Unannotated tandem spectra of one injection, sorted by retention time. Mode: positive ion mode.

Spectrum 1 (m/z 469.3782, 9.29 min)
#Peak m/z	rel. int.
469.3811	100
467.3575	27
424.7222	10
404.9604	9
392.8792	9
374.7730	14
315.1578	6
309.3230	14
299.1937	15
287.7623	6
287.1723	12
285.1573	11
243.8848	17
209.1957	16
189.0228	17
121.1024	30

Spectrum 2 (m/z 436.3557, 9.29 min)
#Peak m/z	rel. int.
436.3560	100
434.4466	6
390.1471	5
364.2646	37
355.3844	9
345.1683	10
326.1235	5
325.8274	3
325.2403	8
324.2308	14
324.1615	10
306.2220	43
292.1838	14
284.1993	10
283.0080	10
268.9217	3
235.1340	11
234.1187	14
232.0670	13
194.0984	13
169.0461	13
112.0618	13

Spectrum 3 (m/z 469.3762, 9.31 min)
#Peak m/z	rel. int.
469.3770	100
467.3592	15
438.7706	2
434.8383	2
421.2282	1
401.3349	3
366.7893	2
325.2716	1
305.1784	4
301.1340	5
287.1775	14
286.0471	5
273.1912	4
263.1581	3
244.2229	5
208.9232	3
180.9866	3
171.0461	4
115.1134	5

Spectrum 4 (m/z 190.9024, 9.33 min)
#Peak m/z	rel. int.
173.0920	37
153.0667	45
134.0626	100
133.9293	37

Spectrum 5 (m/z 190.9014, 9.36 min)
#Peak m/z	rel. int.
149.9411	100
138.9053	54
135.1189	64
134.0710	65
97.0118	50

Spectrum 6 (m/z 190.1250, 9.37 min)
#Peak m/z	rel. int.
190.1263	100
167.0881	6
154.9351	14
149.9800	19
149.9517	17
106.9454	11

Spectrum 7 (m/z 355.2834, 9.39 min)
#Peak m/z	rel. int.
355.2841	100
353.2960	16
338.3412	17
335.0847	20
333.0367	11
332.3045	8
314.0437	15
313.8461	13
311.2166	8
240.9175	13
235.8880	15
222.0501	20
208.9061	18
185.0168	18
103.0753	27

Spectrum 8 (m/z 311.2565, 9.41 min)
#Peak m/z	rel. int.
311.2554	100
301.0535	16
291.0735	13
254.1434	8
234.8719	13
206.8733	5
194.9517	16
175.1317	15
175.0335	10
172.1124	14

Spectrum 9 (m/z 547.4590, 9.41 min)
#Peak m/z	rel. int.
545.4978	9
545.4175	8
545.3160	4
545.2586	5
545.0404	9
530.3384	9
499.8648	7
452.3534	7
392.9139	6
354.9977	4
305.1523	10
202.8990	10
183.2066	13
174.1245	3
101.0710	100

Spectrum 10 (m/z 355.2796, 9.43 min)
#Peak m/z	rel. int.
353.3036	92
334.0451	74
310.8233	69
266.8198	57
264.0799	84
225.0777	95
175.1267	70
115.9662	100

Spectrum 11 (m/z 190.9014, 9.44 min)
#Peak m/z	rel. int.
153.9334	83
134.0603	100

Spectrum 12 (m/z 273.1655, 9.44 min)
#Peak m/z	rel. int.
273.1681	100
252.0914	2
251.2196	5
249.9531	6
190.1400	8

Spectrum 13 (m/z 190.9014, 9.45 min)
#Peak m/z	rel. int.
190.8993	100
173.0762	72

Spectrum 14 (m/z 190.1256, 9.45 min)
#Peak m/z	rel. int.
190.1264	100
185.9766	8

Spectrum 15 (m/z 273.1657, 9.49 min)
#Peak m/z	rel. int.
273.1655	100
233.1187	14
175.1069	8
157.1006	10
114.0944	14
107.0701	15

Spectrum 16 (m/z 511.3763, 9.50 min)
#Peak m/z	rel. int.
511.3686	65
509.4609	4
509.4229	6
509.3522	10
486.9872	8
471.3788	4
470.3779	19
469.3733	100
468.3746	5
465.7947	7
358.1839	9
343.7747	5
289.1705	11
288.1700	10
287.1804	12
270.9312	7
215.1270	11
127.1577	11
95.0855	16

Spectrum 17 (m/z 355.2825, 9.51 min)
#Peak m/z	rel. int.
355.2827	100
338.2283	21
332.0498	10
315.1580	14
240.0732	18
239.1387	13
222.0552	15
153.1004	17

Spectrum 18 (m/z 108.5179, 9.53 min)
#Peak m/z	rel. int.
108.0577	100

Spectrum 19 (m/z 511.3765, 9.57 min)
#Peak m/z	rel. int.
511.3735	42
509.3934	4
508.5124	5
491.8983	4
471.3797	5
471.2891	3
470.3769	18
470.0356	2
469.3801	100
464.9757	4
436.4178	6
368.9712	6
351.1557	3
287.3523	8
287.1713	10
282.2802	4
281.2497	5
215.0661	5
168.1761	4
158.9455	6
150.1044	9
101.0592	6
82.9913	6

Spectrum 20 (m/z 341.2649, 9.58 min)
#Peak m/z	rel. int.
341.2665	100
339.3452	9
339.2888	43
297.1678	6
288.1093	10
282.0552	7
240.2442	9
209.0476	9
205.0862	5
203.1412	12
198.1789	8
107.9663	6

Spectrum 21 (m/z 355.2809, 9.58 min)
#Peak m/z	rel. int.
355.2845	100
353.1955	19
334.0429	12
332.0471	13
331.1895	10
297.2534	13
250.9894	14
222.0527	14
216.9205	4
191.0027	10
188.1504	18
175.1356	18
107.9660	12
95.0188	21

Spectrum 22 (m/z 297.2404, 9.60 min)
#Peak m/z	rel. int.
297.2394	100
268.1809	11
254.1390	14
227.9543	10
186.9282	8
184.8933	17
161.1361	12
161.0140	10
129.0052	4
117.0936	14

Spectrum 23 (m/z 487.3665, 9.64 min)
#Peak m/z	rel. int.
485.4430	37
485.3533	62
440.1166	6
439.9907	35
433.2580	8
429.2184	29
351.2076	40
321.2347	19
316.7866	20
306.1691	37
305.1679	100
290.9684	39
255.1631	11
140.1427	29
82.9878	27

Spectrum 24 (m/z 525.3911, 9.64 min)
#Peak m/z	rel. int.
525.3937	100
523.4356	20
523.3762	14
522.6080	5
522.3796	6
505.3929	13
497.9409	1
484.1218	5
468.3934	9
404.0060	5
371.2139	7
357.2067	4
245.7384	2
190.9038	5
183.2146	9
122.9625	7
101.0601	9
86.1063	4

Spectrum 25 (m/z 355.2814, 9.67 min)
#Peak m/z	rel. int.
355.2828	100
353.2121	9
338.3017	12
331.2108	13
288.0708	11
283.1715	9
259.8934	15
216.1844	14
198.8635	11
136.0777	17
107.9681	9

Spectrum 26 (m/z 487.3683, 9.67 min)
#Peak m/z	rel. int.
487.3666	100
485.1260	5
478.8844	9
475.4061	6
446.7251	8
439.1337	7
415.2690	3
404.0006	14
373.2229	6
353.1679	9
350.0585	9
340.2932	3
306.1643	7
305.1670	21
301.1572	6
289.2733	4
263.1922	10
224.9344	12
162.0606	11
100.1118	9
86.1087	10

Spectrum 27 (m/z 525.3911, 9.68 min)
#Peak m/z	rel. int.
523.4395	100
523.3628	47
523.0440	51
522.5034	22
522.3347	24
521.4014	10
508.9486	34
506.7811	22
506.3977	13
501.2683	25
501.2323	32
500.0161	35
487.3742	15
483.4106	22
456.9998	18
439.3534	14
359.1364	16
357.1894	38
352.0992	20
343.1960	36
330.9832	24
327.2022	42
277.0508	31
253.2163	32
235.2108	34
227.1978	20
193.0487	44
99.1179	26

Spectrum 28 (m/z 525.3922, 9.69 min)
#Peak m/z	rel. int.
525.3970	100
523.6558	5
523.4340	20
523.3640	28
494.7943	9
455.1086	8
393.1264	13
357.2083	11
345.1905	9
311.2443	3
310.3061	10
303.2333	17
303.1963	13
289.9230	10
287.1798	19
274.0204	14
225.0395	11
192.8794	16
191.0320	17
190.9025	12
127.0477	11

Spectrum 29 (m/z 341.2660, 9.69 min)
#Peak m/z	rel. int.
341.2673	100
339.3469	10
339.2885	37
338.9897	9
331.3198	12
326.3143	14
325.1703	15
322.0164	11
321.0553	9
312.8983	6
310.8510	9
272.9662	8
259.0148	11
247.0221	2
241.0000	5
225.0757	8
225.0406	11
206.9651	8
191.9921	11
172.0444	12
158.9739	14
147.0529	12
125.0811	13

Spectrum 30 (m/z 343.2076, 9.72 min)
#Peak m/z	rel. int.
341.2643	100
341.2305	16
341.1920	14
341.0619	15
325.8143	17
308.2116	16
302.9968	31
297.1620	22
284.9907	61
267.9807	13
267.0889	18
266.9871	25
265.1360	19
259.0166	24
248.9675	33
240.2271	25
230.9551	19
228.1884	21
221.1319	11
218.1967	15
215.0840	24
205.1168	16
193.9508	18
172.0610	23
101.0694	28

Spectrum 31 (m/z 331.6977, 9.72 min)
#Peak m/z	rel. int.
330.1881	35
330.1526	48
317.1051	21
313.2094	100
302.9985	92
286.0846	39
284.9899	84
273.1503	39
266.9781	13
165.0886	35
119.0868	52

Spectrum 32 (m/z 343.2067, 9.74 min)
#Peak m/z	rel. int.
341.3826	9
341.2621	100
341.1950	14
341.1558	9
336.1815	23
327.2030	25
326.0145	14
321.9138	16
303.1913	15
297.1666	16
288.9721	13
284.9920	31
282.9062	15
279.9026	23
278.0942	16
266.9798	3
251.2414	11
240.2314	31
230.9647	10
225.0002	12
207.1007	24
188.0210	17
143.1240	4

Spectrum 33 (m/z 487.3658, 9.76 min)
#Peak m/z	rel. int.
487.3672	100
485.3958	14
482.9349	17
471.4285	13
469.1539	12
468.1272	14
467.3348	13
462.7570	16
444.0069	17
424.8134	25
406.2160	9
353.2573	24
348.1871	16
333.2841	18
325.1695	13
323.2240	11
321.2341	17
320.1357	13
318.1982	16
316.8495	19
307.1671	15
305.1729	21
304.0370	17
229.7838	12
222.8414	19
190.8995	15
169.9549	16
117.9582	17

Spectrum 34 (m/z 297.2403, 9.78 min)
#Peak m/z	rel. int.
297.2415	100
295.2737	12
295.1940	7
293.7130	17
292.9246	18
289.0789	4
285.1947	10
284.6889	16
279.2245	19
255.9278	16
215.1246	26
105.9849	10

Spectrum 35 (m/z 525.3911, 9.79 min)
#Peak m/z	rel. int.
525.3893	100
523.5914	23
523.3716	8
522.6149	12
522.5911	10
522.1425	6
514.6091	2
509.9425	9
509.4310	5
508.4352	6
507.4658	8
493.0869	9
488.1634	7
484.3948	5
470.9899	5
458.9885	13
359.0929	2
358.1826	8
328.8452	11
303.9933	7
274.8904	6
215.0201	8
212.8945	9
183.2108	8
87.9790	11

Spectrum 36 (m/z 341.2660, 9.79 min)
#Peak m/z	rel. int.
341.2667	100
339.2264	10
339.1617	14
339.1095	11
317.0328	14
293.2074	8
262.2018	5
259.1692	8
254.1983	10
247.1158	7
240.2336	13
227.9538	14
204.0614	10
188.9669	9

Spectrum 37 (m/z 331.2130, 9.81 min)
#Peak m/z	rel. int.
331.2110	100
329.2221	15
329.1974	14
329.1544	4
329.0621	5
325.7191	6
315.1818	10
313.1988	19
295.1949	38
285.0762	20
268.9883	10
268.2598	23
240.2735	15
239.1666	16
232.8308	11
201.9882	19
177.1266	23
134.8888	4
99.0635	20

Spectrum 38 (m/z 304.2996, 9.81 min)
#Peak m/z	rel. int.
304.2992	100
302.2816	8
293.9412	8
279.9054	9
252.9226	9
247.1280	9
243.9025	1
243.2043	5
236.9015	6
234.9789	6
233.8972	8
225.9567	1
218.8817	8
212.2422	6
130.0468	8
113.0573	2
107.0689	5
80.9500	9

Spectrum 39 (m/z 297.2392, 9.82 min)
#Peak m/z	rel. int.
297.2400	100
295.1560	4
284.1919	21
282.0678	16
257.9856	18
257.1826	23
255.0021	16
242.1402	18
210.8990	21
182.0770	27
163.1141	14

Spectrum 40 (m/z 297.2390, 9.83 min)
#Peak m/z	rel. int.
297.2390	100
295.1924	15
291.9872	25
285.1920	30
284.1894	5
280.9115	26
279.1806	24
276.0736	22
254.9643	24
250.8886	27
246.0928	26
225.1416	28
220.1277	22
117.9555	4

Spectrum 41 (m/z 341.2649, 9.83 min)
#Peak m/z	rel. int.
341.2649	100
339.2814	8
320.9872	16
320.0458	13
317.1951	9
303.2180	6
297.9518	10
297.1754	11
295.1881	5
276.1852	17
197.0394	14
190.0922	7
176.0640	8
135.0058	7
122.0676	13
121.1009	9

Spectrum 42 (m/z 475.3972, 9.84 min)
#Peak m/z	rel. int.
473.4347	100
473.3505	43
473.3030	25
473.0949	23
469.1174	16
459.2736	18
459.0522	18
447.3023	45
431.0027	18
430.0843	27
416.1947	18
392.3162	42
373.2364	18
360.9515	40
360.3154	25
347.1822	20
346.1723	11
344.0043	26
293.1424	30
288.1586	12
236.9094	40
214.0983	27
199.0299	33
177.0956	30
153.0005	30
131.1577	25

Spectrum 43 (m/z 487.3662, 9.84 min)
#Peak m/z	rel. int.
485.5021	41
485.3851	68
485.3564	27
485.2819	57
484.3965	36
473.4185	28
470.9667	43
469.3735	30
469.2442	36
468.3414	57
464.2301	34
426.7361	51
413.1358	76
374.2501	37
370.1250	14
328.2294	12
312.9987	55
312.1560	61
310.1648	46
306.1617	59
305.1642	100
301.2700	47
155.1460	45
123.9425	56

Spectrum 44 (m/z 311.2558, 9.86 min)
#Peak m/z	rel. int.
311.2564	100
309.3228	13
309.2002	13
287.0255	10
271.9050	2
260.9250	12
252.1215	12
194.9121	15
95.0581	19

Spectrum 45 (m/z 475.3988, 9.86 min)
#Peak m/z	rel. int.
475.4026	100
473.3879	19
473.3657	11
473.2773	13
473.1736	4
473.1027	10
458.1485	14
403.2414	13
391.3029	17
377.3330	19
296.1475	14
239.1169	16
239.0039	14
223.1151	20
220.8784	17
180.1020	20
172.0094	26
171.0143	17
167.0091	16
121.0137	17
117.0889	22
116.0587	14

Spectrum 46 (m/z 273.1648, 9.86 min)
#Peak m/z	rel. int.
273.1679	100
271.3215	13
271.1490	7
250.9973	12
234.1580	10
231.9898	9
173.0686	7
96.0816	7

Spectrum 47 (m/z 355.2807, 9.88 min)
#Peak m/z	rel. int.
355.2804	100
353.1868	7
308.0378	2
288.9683	8
253.1718	9
221.1435	19
220.9327	9
107.9461	7
103.0750	16

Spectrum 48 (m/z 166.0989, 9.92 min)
#Peak m/z	rel. int.
166.1005	100
149.0787	9
125.0829	23
124.0869	34

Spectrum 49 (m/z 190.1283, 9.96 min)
#Peak m/z	rel. int.
190.1313	100
185.9686	30
183.9739	27
173.9776	29
172.9765	21
172.1091	46
170.9562	61
168.9734	42
167.9649	75
167.9372	26
165.9635	32
154.9594	44
151.1083	26
149.0634	32
148.1162	40
139.9654	31
139.0821	16
136.9590	22
126.9622	27
121.9677	34
108.9106	33
96.9399	37

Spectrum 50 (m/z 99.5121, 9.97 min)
#Peak m/z	rel. int.
98.0074	44
97.0275	70
97.0093	100
92.0052	13
91.0260	16
88.0240	40
88.0042	28
87.0054	48
84.9486	14
79.0188	11
79.0001	16

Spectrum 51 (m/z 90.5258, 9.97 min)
#Peak m/z	rel. int.
88.0233	100
79.0172	34
78.9147	16

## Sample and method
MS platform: maXis
Method: C18 reverse phase, ESI positive, maXis
Run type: blank
Project: Shiseido skin samples
Keywords: skin, beauty products
MassIVE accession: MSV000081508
